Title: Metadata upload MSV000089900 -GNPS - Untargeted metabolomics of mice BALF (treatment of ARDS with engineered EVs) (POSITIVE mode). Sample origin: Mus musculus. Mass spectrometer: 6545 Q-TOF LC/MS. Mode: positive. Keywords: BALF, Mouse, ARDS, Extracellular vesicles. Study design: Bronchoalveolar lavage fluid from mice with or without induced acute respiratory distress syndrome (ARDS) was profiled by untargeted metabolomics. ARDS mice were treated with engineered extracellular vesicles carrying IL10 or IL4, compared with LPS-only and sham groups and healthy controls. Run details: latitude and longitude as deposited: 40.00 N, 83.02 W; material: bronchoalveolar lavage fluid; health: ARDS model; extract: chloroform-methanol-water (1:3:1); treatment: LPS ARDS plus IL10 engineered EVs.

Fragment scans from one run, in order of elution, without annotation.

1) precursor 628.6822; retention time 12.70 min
MAJOR, over 10%: m/z 628.679
MINOR, up to 10%: m/z 133.083 177.115 266.171 295.687 375.729 461.948 490.512 564.342 596.939 608.703 609.037 609.363 624.048

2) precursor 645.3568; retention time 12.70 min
MAJOR, over 10%: m/z 645.360
MINOR, up to 10%: m/z 618.477 636.730 638.363

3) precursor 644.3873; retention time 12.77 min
MAJOR, over 10%: m/z 644.390
MINOR, up to 10%: m/z 89.061 133.085 168.108 177.113 221.138 241.822 303.164 375.236 522.308 633.777 638.036 640.768 642.354

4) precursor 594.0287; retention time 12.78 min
MAJOR, over 10%: m/z 594.026
MINOR, up to 10%: m/z 124.079 133.083 221.140 222.136 243.150 265.156 279.838 287.169 309.193 310.181 353.213 396.234 482.753

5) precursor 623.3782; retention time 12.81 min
MAJOR, over 10%: m/z 623.378
MINOR, up to 10%: m/z 89.059 133.084 155.097 177.110 199.127 243.152 265.160 309.187 332.705 352.201 419.248 523.084 617.365

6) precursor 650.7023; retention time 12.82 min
MAJOR, over 10%: m/z 650.702
MINOR, up to 10%: m/z 89.059 133.086 199.119 410.222 559.398 601.016 630.023 630.711 631.041 639.123 644.357 647.774 648.444

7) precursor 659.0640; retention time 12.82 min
MAJOR, over 10%: m/z 659.059
MINOR, up to 10%: m/z 77.056 89.060 133.088 177.112 221.142 243.150 536.642 638.710 653.032 653.157 653.241 653.367 656.872

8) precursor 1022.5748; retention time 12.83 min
MAJOR, over 10%: m/z 1022.581
MINOR, up to 10%: m/z 1021.597 1022.096 1022.268 1022.446

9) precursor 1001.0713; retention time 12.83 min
MAJOR, over 10%: m/z 1001.070
MINOR, up to 10%: m/z 906.512

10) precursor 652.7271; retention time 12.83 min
MAJOR, over 10%: m/z 652.724
MINOR, up to 10%: m/z 133.085 155.101 221.136 243.151 265.160 287.175 309.188 353.216 353.233 485.286 639.372 643.889 650.659

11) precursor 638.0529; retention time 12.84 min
MAJOR, over 10%: m/z 638.053
MINOR, up to 10%: m/z 71.049 87.046 89.057 133.086 146.092 161.126 177.110 201.104 221.143 243.152 331.709 441.276 573.351

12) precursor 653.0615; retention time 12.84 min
MAJOR, over 10%: m/z 653.062
MINOR, up to 10%: m/z 89.060 124.080 133.084 155.099 177.111 199.129 221.138 254.141 265.159 331.203 419.253 507.802 623.349

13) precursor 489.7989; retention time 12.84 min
MAJOR, over 10%: m/z 489.798
MINOR, up to 10%: m/z 89.060 133.086 177.112 190.119 199.122 221.137 243.149 265.166 279.839 280.171 287.682 368.223 425.888

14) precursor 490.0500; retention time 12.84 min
MAJOR, over 10%: m/z 490.049
MINOR, up to 10%: m/z 89.058 133.083 177.111 199.125 221.135 243.148 265.165 279.844 280.174 309.193 383.235 455.946 485.784

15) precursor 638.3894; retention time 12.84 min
MAJOR, over 10%: m/z 638.387
MINOR, up to 10%: m/z 89.061 133.084 177.112 190.115 221.138 265.164 309.690 354.218 382.900 397.245 419.249 545.994 624.018

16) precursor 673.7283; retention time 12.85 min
MAJOR, over 10%: m/z 673.729
MINOR, up to 10%: m/z 89.058 235.796 254.138 300.186 572.029 653.059 653.733 653.825 664.784 668.057 670.010 671.567 672.216

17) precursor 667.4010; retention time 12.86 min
MAJOR, over 10%: m/z 667.400
MINOR, up to 10%: m/z 89.058 117.091 133.087 155.096 177.112 221.138 243.150 265.162 287.179 309.171 309.188 650.291 664.538

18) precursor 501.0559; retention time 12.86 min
MAJOR, over 10%: m/z 501.055
MINOR, up to 10%: m/z 89.058 117.090 124.082 133.085 155.100 177.112 243.151 265.162 280.177 287.177 309.189 324.190 397.246

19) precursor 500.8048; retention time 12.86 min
MAJOR, over 10%: m/z 500.806
MINOR, up to 10%: m/z 89.060 133.087 155.101 168.107 177.115 221.137 243.150 265.162 309.185 309.690 353.212 441.266 496.286

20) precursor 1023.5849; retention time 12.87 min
MAJOR, over 10%: m/z 1023.584
MINOR, up to 10%: m/z 959.541 1018.458 1020.552

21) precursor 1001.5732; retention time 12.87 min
MAJOR, over 10%: m/z 1001.574
MINOR, up to 10%: m/z 911.032 998.606 999.102

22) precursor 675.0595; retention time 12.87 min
MAJOR, over 10%: m/z 675.058
MINOR, up to 10%: m/z 89.059 102.063 133.086 159.102 177.111 199.096 276.146 389.896 548.296 628.864 645.708 655.467 673.393

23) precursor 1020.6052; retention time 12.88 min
MAJOR, over 10%: m/z 1020.605
MINOR, up to 10%: m/z 1009.549 1017.526 1018.526

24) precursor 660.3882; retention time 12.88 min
MAJOR, over 10%: m/z 660.386
MINOR, up to 10%: m/z 133.085 146.092 177.107 199.126 210.113 221.134 265.159 287.169 307.168 474.260 498.996 536.640 654.025

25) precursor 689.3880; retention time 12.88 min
MAJOR, over 10%: m/z 689.388
MINOR, up to 10%: m/z 190.120 653.990 659.556 668.043 670.487 682.037 682.345 683.036 684.228

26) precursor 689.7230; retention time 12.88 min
MAJOR, over 10%: m/z 689.724
MINOR, up to 10%: m/z 102.067 133.086 334.194 612.712 655.612 675.041 683.616 684.070

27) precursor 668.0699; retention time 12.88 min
MAJOR, over 10%: m/z 668.072
MINOR, up to 10%: m/z 87.042 89.059 124.082 133.086 177.112 221.139 243.149 265.165 375.226 484.288 625.838 665.219 666.454

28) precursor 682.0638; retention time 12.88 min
MAJOR, over 10%: m/z 682.067
MINOR, up to 10%: m/z 89.059 133.083 196.143 199.128 221.140 243.149 484.280 626.409 647.032 651.473 666.355 676.408 676.714

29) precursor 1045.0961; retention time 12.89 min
MAJOR, over 10%: m/z 1045.096
MINOR, up to 10%: m/z 790.364 991.430 1043.256

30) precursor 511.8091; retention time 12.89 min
MAJOR, over 10%: m/z 511.812
MINOR, up to 10%: m/z 89.060 133.087 177.111 221.137 243.149 265.166 309.188 323.865 397.250 441.271 485.294 506.792 507.042

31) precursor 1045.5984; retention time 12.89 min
MAJOR, over 10%: m/z 1045.597
MINOR, up to 10%: m/z 974.599 1043.912

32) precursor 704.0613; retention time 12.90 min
MAJOR, over 10%: m/z 704.062
MINOR, up to 10%: m/z 594.286 650.052 689.366 689.837 696.706 697.027 697.729 698.251 700.871 701.021 701.959 702.462 702.545

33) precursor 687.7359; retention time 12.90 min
MAJOR, over 10%: m/z 687.735
MINOR, up to 10%: m/z 89.059 133.086 221.133 243.149 284.144 314.862 386.718 464.264 667.379 681.746 682.050 682.728 685.703

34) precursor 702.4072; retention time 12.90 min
MAJOR, over 10%: m/z 702.406
MINOR, up to 10%: m/z 117.089 232.128 676.546 682.059 682.409 683.881 690.112 694.823 695.939 697.629 699.742 700.462 700.771

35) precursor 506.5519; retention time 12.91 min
MAJOR, over 10%: m/z 506.551
MINOR, up to 10%: m/z 89.058 133.086 177.110 223.132 232.129 243.149 257.818 287.183 346.203 390.236 398.238 477.170 501.568

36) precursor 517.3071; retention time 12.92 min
MAJOR, over 10%: m/z 517.306
MINOR, up to 10%: m/z 166.090 188.102 199.135 240.776 243.153 254.140 309.188 331.189 331.867 375.223 454.156 512.310 512.539

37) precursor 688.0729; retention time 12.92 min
MAJOR, over 10%: m/z 688.072
MINOR, up to 10%: m/z 133.083 177.115 210.113 221.138 265.164 623.680 632.713 649.540 667.701 680.584 681.653 685.615 686.498

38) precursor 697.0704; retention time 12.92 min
MAJOR, over 10%: m/z 697.074
MINOR, up to 10%: m/z 89.059 199.122 210.114 221.108 221.143 309.186 448.779 682.630 683.420 688.651 693.191 693.253 695.399

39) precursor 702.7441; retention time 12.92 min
MAJOR, over 10%: m/z 702.746
MINOR, up to 10%: m/z 133.087 188.102 206.780 254.138 323.846 384.235 625.879 696.725 697.362 697.800 699.696 700.057 700.136

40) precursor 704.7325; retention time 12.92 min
MAJOR, over 10%: m/z 704.733
MINOR, up to 10%: m/z 89.063 133.085 316.851 331.863 587.707 672.278 682.612 689.372 691.931 692.661 703.091

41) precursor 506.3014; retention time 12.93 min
MAJOR, over 10%: m/z 506.303
MINOR, up to 10%: m/z 102.068 133.086 177.114 221.138 243.150 331.194 345.879 360.882 375.230 419.258 496.036 501.302 501.561

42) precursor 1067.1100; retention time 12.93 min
MAJOR, over 10%: m/z 1067.110
MINOR, up to 10%: m/z 833.379 1063.536

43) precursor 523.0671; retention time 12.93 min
MAJOR, over 10%: m/z 523.068
MINOR, up to 10%: m/z 89.060 133.086 177.111 199.123 221.138 222.142 243.152 264.154 323.873 382.906 411.917 471.293 518.284

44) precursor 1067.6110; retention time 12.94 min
MAJOR, over 10%: m/z 1067.613
MINOR, up to 10%: m/z 1063.109 1064.621 1065.192 1065.589 1066.013

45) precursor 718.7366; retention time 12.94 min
MAJOR, over 10%: m/z 718.736
MINOR, up to 10%: m/z 651.273 679.740 690.693 701.946 714.075 714.629 716.404 716.997

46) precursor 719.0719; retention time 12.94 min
MAJOR, over 10%: m/z 719.073
MINOR, up to 10%: m/z 213.769 682.197 686.739 693.606 714.348 716.503 717.015 717.204

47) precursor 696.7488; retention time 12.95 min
MAJOR, over 10%: m/z 696.748
MINOR, up to 10%: m/z 80.053 117.089 133.086 175.099 265.165 331.700 419.257 441.261 645.019 682.379 688.526 689.716 695.204

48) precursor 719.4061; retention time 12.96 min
MAJOR, over 10%: m/z 719.406
MINOR, up to 10%: m/z 133.083 629.368 670.364 704.717 713.837 714.041 717.189 717.763

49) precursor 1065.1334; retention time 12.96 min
MAJOR, over 10%: m/z 1065.133
MINOR, up to 10%: m/z 87.044 89.057 133.083 144.076 166.090 675.388 895.642 951.632 1042.708 1056.687 1058.224 1061.669 1061.731

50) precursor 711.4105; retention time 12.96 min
MAJOR, over 10%: m/z 711.412
MINOR, up to 10%: m/z 133.083 177.110 265.165 309.170 323.851 397.239 667.385 677.013 693.311 695.373 699.900 708.380 708.740

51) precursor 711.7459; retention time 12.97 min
MAJOR, over 10%: m/z 711.747
MINOR, up to 10%: m/z 276.153 287.173 353.197 622.730 669.595 702.393 705.715 706.206 707.467 708.685 709.617 709.716 710.055

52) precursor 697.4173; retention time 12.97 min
MAJOR, over 10%: m/z 697.420
MINOR, up to 10%: m/z 177.110 199.124 221.141 243.148 265.167 323.858 405.203 559.337 623.795 630.928 693.254 694.001 694.926

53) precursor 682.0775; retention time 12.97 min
MAJOR, over 10%: m/z 682.075
MINOR, up to 10%: m/z 67.012 89.060 133.088 177.110 221.138 247.155 397.240 463.287 507.313 595.354 611.104 619.619 641.015

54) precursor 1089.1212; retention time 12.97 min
MAJOR, over 10%: m/z 1089.122
MINOR, up to 10%: m/z 1072.432

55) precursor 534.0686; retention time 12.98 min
MAJOR, over 10%: m/z 534.073
MINOR, up to 10%: m/z 73.064 80.054 133.086 177.112 199.125 221.140 243.153 265.168 294.859 353.215 382.906 486.046 508.603

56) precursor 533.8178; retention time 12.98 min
MAJOR, over 10%: m/z 533.820
MINOR, up to 10%: m/z 73.027 89.059 133.086 177.111 190.122 199.123 221.135 265.165 280.170 309.185 397.244 411.916 499.971

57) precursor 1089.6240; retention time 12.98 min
MAJOR, over 10%: m/z 1089.623
MINOR, up to 10%: m/z 975.957 1061.410 1086.940 1087.647 1087.987

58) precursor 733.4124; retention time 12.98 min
MAJOR, over 10%: m/z 733.412
MINOR, up to 10%: m/z 131.071 475.240 591.287 645.090 649.013 671.248 682.957 718.177 726.402 726.531 727.076 728.094 728.262

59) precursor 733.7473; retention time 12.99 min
MAJOR, over 10%: m/z 733.746
MINOR, up to 10%: m/z 177.111 590.445 696.167 699.075 717.237 719.066 722.748 726.391 727.826 729.475 729.555 730.366 731.281

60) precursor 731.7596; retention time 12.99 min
MAJOR, over 10%: m/z 731.761
MINOR, up to 10%: m/z 383.181 632.030 654.362 711.750 712.405 724.403 725.437 725.993 726.076 727.275 728.869 729.549 729.841

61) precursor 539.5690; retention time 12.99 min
MAJOR, over 10%: m/z 539.568
MINOR, up to 10%: m/z 80.053 102.068 133.085 155.097 177.112 199.126 243.151 272.826 331.191 367.870 521.810 528.808 531.061

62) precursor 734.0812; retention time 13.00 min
MAJOR, over 10%: m/z 734.081
MINOR, up to 10%: m/z 608.005 705.424 724.971 726.155 729.964 731.135 731.497 731.856 732.055 732.189

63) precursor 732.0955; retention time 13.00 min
MAJOR, over 10%: m/z 732.093
MINOR, up to 10%: m/z 67.013 89.057 648.856 715.476 722.039 724.067 727.532 727.613 728.009 728.346 728.714 728.891 729.590

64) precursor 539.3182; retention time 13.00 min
MAJOR, over 10%: m/z 539.317
MINOR, up to 10%: m/z 89.059 133.087 199.122 243.154 265.167 287.166 331.193 347.942 375.218 523.568 534.075 534.323 535.078

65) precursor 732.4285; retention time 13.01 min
MAJOR, over 10%: m/z 732.428
MINOR, up to 10%: m/z 527.902 617.497 674.305 716.091 717.172 721.058 722.262 726.755 727.252 727.784 728.266 728.576 730.547

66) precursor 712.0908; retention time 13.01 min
MAJOR, over 10%: m/z 712.091
MINOR, up to 10%: m/z 131.070 133.087 168.109 221.134 265.162 309.192 323.853 619.766 695.936 699.633 706.241 708.653 710.173

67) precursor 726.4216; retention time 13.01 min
MAJOR, over 10%: m/z 726.424
MINOR, up to 10%: m/z 624.146 669.403 693.406 711.141 718.824 720.280 720.558 721.374 722.892 723.066 724.104 724.274 724.577

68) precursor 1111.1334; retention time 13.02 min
MAJOR, over 10%: m/z 1111.135
MINOR, up to 10%: m/z 1050.492 1057.573 1105.870 1109.286 1109.606

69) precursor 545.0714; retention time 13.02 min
MAJOR, over 10%: m/z 545.075
MINOR, up to 10%: m/z 146.091 161.119 177.111 221.137 227.109 243.152 279.838 287.175 309.191 441.268 463.268 486.294 529.653

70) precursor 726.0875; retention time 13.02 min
MAJOR, over 10%: m/z 726.089
MINOR, up to 10%: m/z 338.857 574.666 631.652 646.748 674.201 711.403 715.306 722.007 722.087 722.699 723.674 724.064 724.508

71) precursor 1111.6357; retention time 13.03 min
MAJOR, over 10%: m/z 1111.134 1111.637
MINOR, up to 10%: m/z 1111.434 1111.788

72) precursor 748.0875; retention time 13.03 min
MAJOR, over 10%: m/z 748.087
MINOR, up to 10%: m/z 600.945 617.570 637.602 655.915 731.864 736.999 738.795 740.395 741.068 744.171 744.914 745.838 746.173

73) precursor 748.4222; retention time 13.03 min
MAJOR, over 10%: m/z 748.421
MINOR, up to 10%: m/z 398.492 630.056 707.136 724.472 725.405 736.355 740.833 741.389 743.484 743.934 745.111 746.729 746.846

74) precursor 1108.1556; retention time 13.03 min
MAJOR, over 10%: m/z 1108.155
MINOR, up to 10%: m/z 89.061 741.604 776.849 883.507 1100.974 1104.302 1105.138 1106.565

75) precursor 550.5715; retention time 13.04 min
MAJOR, over 10%: m/z 550.575
MINOR, up to 10%: m/z 67.016 89.058 102.064 166.090 188.098 199.123 221.135 276.155 358.706 360.884 538.531 545.579 546.086

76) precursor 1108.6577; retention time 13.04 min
MAJOR, over 10%: m/z 1108.657
MINOR, up to 10%: m/z 166.088 177.109 188.103 463.251 1083.768 1097.623 1099.474 1099.620 1103.845 1106.191

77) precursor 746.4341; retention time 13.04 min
MAJOR, over 10%: m/z 746.435
MINOR, up to 10%: m/z 590.365 680.237 697.005 726.422 732.058 734.007 740.761 740.960 741.512 742.197 743.989 744.316 744.463

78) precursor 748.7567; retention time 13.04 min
MAJOR, over 10%: m/z 748.757
MINOR, up to 10%: m/z 641.455 705.400 722.470 725.420 729.542 733.412 733.752 733.852 739.070 744.949 745.865 746.263 746.580

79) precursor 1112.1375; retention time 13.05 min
MAJOR, over 10%: m/z 1112.140
MINOR, up to 10%: m/z 995.965 1017.396

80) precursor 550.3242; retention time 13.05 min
MAJOR, over 10%: m/z 550.324
MINOR, up to 10%: m/z 144.073 243.149 265.166 265.211 294.830 318.706 331.192 331.236 345.880 424.988 538.286 538.545 545.331

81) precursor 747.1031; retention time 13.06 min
MAJOR, over 10%: m/z 747.106
MINOR, up to 10%: m/z 133.085 188.104 598.457 738.123 738.321 740.747 741.130 741.275 742.217 744.116 745.229 745.307 745.586

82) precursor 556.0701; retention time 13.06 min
MAJOR, over 10%: m/z 556.078
MINOR, up to 10%: m/z 155.100 177.109 221.135 236.149 243.152 294.849 300.861 323.866 353.215 384.944 529.315 544.977 551.058

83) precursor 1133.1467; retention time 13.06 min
MAJOR, over 10%: m/z 1133.147
MINOR, up to 10%: m/z 860.333 1002.261 1010.156 1070.478 1075.357 1124.077 1124.153 1128.769 1130.735 1130.827

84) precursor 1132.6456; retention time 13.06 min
MAJOR, over 10%: m/z 1132.645
MINOR, up to 10%: m/z 191.781 1003.102 1081.358 1124.836 1126.136 1129.485 1130.765

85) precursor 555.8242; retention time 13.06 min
MAJOR, over 10%: m/z 555.829
MINOR, up to 10%: m/z 102.068 124.079 133.086 177.111 221.139 243.150 287.178 452.511 456.272 516.304 539.309 544.043 544.113

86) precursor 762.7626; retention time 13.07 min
MAJOR, over 10%: m/z 762.763
MINOR, up to 10%: m/z 442.931 740.234 746.567 751.271 755.815 758.672 758.990 759.490 760.171 760.280 760.334 760.610 761.067

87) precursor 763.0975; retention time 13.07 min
MAJOR, over 10%: m/z 763.098
MINOR, up to 10%: m/z 661.352 663.972 752.836 756.065 756.599 759.076 759.134 759.743 760.153 760.827 761.019 761.192 761.380

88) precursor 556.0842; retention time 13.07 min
MAJOR, over 10%: m/z 556.083
MINOR, up to 10%: m/z 89.058 177.113 199.126 221.138 243.155 265.165 309.188 353.221 397.241 411.908 549.608 551.054 552.049

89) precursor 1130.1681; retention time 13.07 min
MAJOR, over 10%: m/z 1130.170
MINOR, up to 10%: m/z 760.954 771.414 955.487 988.445 1115.771 1124.128 1126.909

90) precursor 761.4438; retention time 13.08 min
MAJOR, over 10%: m/z 761.444
MINOR, up to 10%: m/z 177.109 265.130 588.663 689.405 740.838 741.360 751.616 753.455 756.809 756.875 757.782 758.782 759.710

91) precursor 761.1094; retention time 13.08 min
MAJOR, over 10%: m/z 761.109
MINOR, up to 10%: m/z 732.129 741.107 747.690 751.910 752.537 754.661 755.028 755.614 756.921 757.300 757.474 758.504 759.480
